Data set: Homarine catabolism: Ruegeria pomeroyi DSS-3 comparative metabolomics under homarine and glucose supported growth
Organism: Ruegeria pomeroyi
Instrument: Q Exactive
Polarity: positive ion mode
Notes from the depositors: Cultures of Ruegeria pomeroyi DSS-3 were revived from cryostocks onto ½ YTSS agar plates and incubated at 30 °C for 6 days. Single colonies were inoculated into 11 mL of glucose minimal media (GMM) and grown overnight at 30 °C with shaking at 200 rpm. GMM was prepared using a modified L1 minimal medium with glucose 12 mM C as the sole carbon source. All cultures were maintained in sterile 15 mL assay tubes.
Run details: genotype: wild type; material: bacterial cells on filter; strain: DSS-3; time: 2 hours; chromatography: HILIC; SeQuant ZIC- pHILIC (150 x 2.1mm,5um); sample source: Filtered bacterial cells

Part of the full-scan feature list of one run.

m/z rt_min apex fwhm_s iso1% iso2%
859.3558 2.05 1.6e4 13 - -
387.1263 2.06 2.4e4 9 - -
438.3794 2.06 1.7e4 7 - -
191.0915 2.08 6.1e4 7 - -
226.1286 2.08 4.5e4 7 - -
164.0839 2.08 3.4e4 7 - -
246.1702 2.08 1.7e4 6 - -
152.1282 2.09 8.0e4 7 - -
117.0914 2.09 3.1e4 6 - -
157.0836 2.09 2.9e4 6 - -
86.0970 2.09 2.6e4 13 - -
84.0814 2.09 2.5e4 17 - -
95.0190 2.09 2.2e4 16 - -
134.0966 2.09 2.1e4 10 - -
420.3322 2.09 2.0e4 13 - -
277.1283 2.09 2.0e4 12 - -
404.2488 2.09 1.9e4 6 - -
265.1284 2.09 1.8e4 9 - -
240.0867 2.11 1.1e5 9 - -
135.1016 2.11 5.8e4 7 - -
382.1711 2.11 5.8e4 9 - -
165.1123 2.11 4.7e4 6 - -
96.0813 2.11 4.6e4 30 - -
139.1231 2.11 4.2e4 168 - -
290.1598 2.11 4.0e4 12 - -
335.1339 2.11 3.3e4 6 - -
117.1026 2.11 2.7e4 16 - -
475.2974 2.11 2.2e4 17 - -
176.1394 2.11 2.1e4 6 - -
375.1265 2.11 1.9e4 5 - -
305.0633 2.11 1.9e4 4 - -
828.3429 2.11 1.8e4 6 - -
246.2065 2.12 1.9e5 15 16 -
89.0603 2.12 1.8e5 6 - -
363.0750 2.12 1.2e5 6 - -
289.0895 2.12 1.1e5 6 - -
240.1807 2.12 8.8e4 6 - -
155.1179 2.12 7.8e4 7 - -
174.1126 2.12 7.5e4 7 - -
156.1020 2.12 6.4e4 28 - -
238.1649 2.12 3.8e4 10 - -
277.0950 2.12 3.8e4 13 - -
176.1282 2.12 3.1e4 7 - -
182.1390 2.12 3.1e4 6 - -
232.1544 2.12 2.8e4 12 - -
182.1904 2.12 2.6e4 26 - -
295.1388 2.12 2.5e4 4 - -
441.0526 2.12 2.1e4 6 - -
253.1162 2.12 2.0e4 5 - -
210.0585 2.12 2.0e4 8 - -
396.3951 2.12 1.9e4 13 - -
610.3271 2.12 1.8e4 6 - -
211.1079 2.12 1.6e4 7 - -
267.1076 2.14 1.2e5 6 - -
312.1654 2.14 1.1e5 7 - -
266.1389 2.14 5.7e4 8 - -
169.0861 2.14 3.6e4 12 - -
358.2072 2.14 3.2e4 8 - -
278.2115 2.14 2.2e4 14 - -
240.1705 2.14 2.0e4 18 - -
226.8582 2.14 1.8e4 9 - -
61.0485 2.14 1.8e4 7 - -
193.1589 2.14 1.7e4 10 - -
138.0914 2.15 1.8e5 16 8 -
342.2024 2.15 5.0e4 14 - -
256.1657 2.15 4.6e4 19 - -
184.0971 2.15 3.0e4 7 - -
265.0698 2.15 2.9e4 8 - -
537.1664 2.15 2.3e4 23 - -
680.4803 2.15 2.2e4 23 - -
112.1125 2.15 2.1e4 16 - -
121.0763 2.15 2.0e4 6 - -
300.1653 2.17 1.2e5 7 - -
283.1387 2.17 5.5e4 7 - -
229.1548 2.17 4.2e4 11 - -
243.0875 2.17 4.1e4 9 - -
306.0963 2.17 2.3e4 5 - -
424.3633 2.17 2.0e4 12 - -
359.1345 2.17 2.0e4 6 - -
298.1495 2.19 1.2e5 6 - -
133.0762 2.19 5.3e4 12 - -
281.1233 2.19 4.0e4 6 - -
646.2919 2.19 3.8e4 5 - -
166.0499 2.19 1.7e4 8 - -
134.0601 2.19 1.6e4 5 - -
217.1075 2.20 7.8e4 8 - -
203.1392 2.20 7.1e4 7 - -
136.1000 2.20 5.9e4 9 - -
181.0261 2.20 4.6e4 5 - -
257.0996 2.20 4.6e4 4 - -
213.1174 2.20 3.7e4 5 - -
201.0759 2.20 3.1e4 5 - -
213.0735 2.20 2.7e4 4 - -
463.2301 2.20 1.7e4 11 - -
126.0552 2.22 1.8e5 5 - -
286.1497 2.22 8.6e4 7 - -
155.1068 2.22 8.3e4 8 - -
228.0979 2.22 6.8e4 8 - -
124.0760 2.22 6.6e4 15 - -
134.0814 2.22 6.1e4 7 - -
215.1392 2.22 5.3e4 6 - -
227.1754 2.22 3.5e4 10 - -
66.0346 2.22 3.2e4 24 - -
354.1760 2.22 2.8e4 5 - -
125.0964 2.22 2.6e4 8 - -
299.1626 2.22 2.3e4 8 - -
345.1160 2.22 1.9e4 7 - -
269.0632 2.23 1.5e5 5 - -
132.1021 2.23 1.5e5 9 - -
292.1391 2.23 1.4e5 5 - -
138.0551 2.23 1.4e5 4 - -
188.1282 2.23 1.4e5 5 - -
450.2490 2.23 1.4e5 4 - -
152.0707 2.23 1.2e5 5 - -
443.1614 2.23 1.2e5 5 - -
229.0709 2.23 1.1e5 3 - -
874.3472 2.23 1.1e5 8 36 -
192.0958 2.23 1.0e5 5 - -
142.1227 2.23 1.0e5 5 - -
342.1762 2.23 9.8e4 5 - -
189.1235 2.23 9.1e4 5 - -
445.1831 2.23 8.9e4 8 - -
279.1343 2.23 8.8e4 7 - -
186.1126 2.23 8.4e4 6 - -
328.1609 2.23 8.3e4 3 - -
166.0864 2.23 7.2e4 7 - -
268.1394 2.23 6.8e4 6 - -
120.0810 2.23 5.4e4 7 - -
144.1021 2.23 5.1e4 6 - -
610.2279 2.23 4.7e4 6 - -
858.3533 2.23 4.5e4 15 - -
580.2175 2.23 4.5e4 6 - -
585.2869 2.23 4.0e4 15 - -
198.1127 2.23 3.9e4 17 - -
158.0813 2.23 3.4e4 30 - -
890.3426 2.23 2.8e4 13 - -
131.1181 2.23 2.4e4 9 - -
454.1888 2.23 2.2e4 7 - -
231.1232 2.23 2.1e4 11 - -
192.1384 2.23 2.0e4 80 - -
169.1225 2.23 1.8e4 7 - -
134.0714 2.25 1.9e5 3 - -
129.1025 2.25 1.7e5 4 - -
238.1298 2.25 1.6e5 5 - -
123.0556 2.25 1.6e5 4 - -
250.1295 2.25 1.3e5 4 - -
210.1347 2.25 1.2e5 5 - -
111.0669 2.25 1.2e5 4 - -
91.0508 2.25 9.6e4 68 - -
150.0772 2.25 9.4e4 3 - -
254.1242 2.25 8.8e4 6 - -
338.1812 2.25 8.6e4 7 - -
240.1086 2.25 7.2e4 4 - -
279.1575 2.25 6.4e4 5 - -
228.1238 2.25 5.9e4 6 - -
270.1552 2.25 5.2e4 4 - -
280.1392 2.25 4.7e4 5 - -
367.1729 2.25 4.5e4 7 - -
446.1910 2.25 4.4e4 9 - -
218.1037 2.26 1.9e5 4 - -
231.1350 2.26 1.9e5 4 - -
157.0972 2.26 1.7e5 3 - -
129.0660 2.26 1.6e5 4 - -
69.0455 2.26 1.6e5 4 - -
85.0402 2.26 1.4e5 4 - -
219.1350 2.26 1.1e5 3 - -
117.1025 2.26 1.0e5 3 - -
206.1398 2.26 9.7e4 4 - -
114.0553 2.26 9.6e4 4 - -
244.1191 2.26 9.0e4 5 - -
107.0607 2.26 8.6e4 4 - -
159.0765 2.26 8.3e4 6 - -
169.0973 2.26 8.1e4 7 - -
127.0615 2.26 8.1e4 3 - -
88.0512 2.26 7.3e4 8 - -
364.1971 2.26 6.8e4 7 - -
82.0658 2.26 6.6e4 5 - -
93.0453 2.26 5.9e4 11 - -
116.0709 2.26 5.9e4 13 - -
203.0924 2.26 5.8e4 4 - -
139.0179 2.26 4.8e4 34 - -
257.1502 2.26 3.8e4 10 - -
230.2480 2.28 7.4e4 124 - -
315.3008 2.28 5.0e4 37 - -
142.0864 2.28 4.1e4 9 - -
330.2640 2.28 2.2e4 27 - -
222.1126 2.28 2.2e4 49 - -
160.0969 2.28 2.2e4 16 - -
62.0608 2.30 1.5e5 69 - -
100.1126 2.30 1.5e5 261 - -
106.0867 2.30 1.2e5 141 - -
127.0729 2.30 6.3e4 100 - -
329.2799 2.30 3.2e4 25 - -
241.1049 2.30 2.7e4 16 - -
150.0914 2.30 2.1e4 42 - -
225.2074 2.31 1.1e5 72 19 -
139.0503 2.31 4.1e4 16 - -
98.0970 2.31 2.0e4 7 - -
89.1079 2.31 1.8e4 42 - -
105.0744 2.33 1.4e5 148 - -
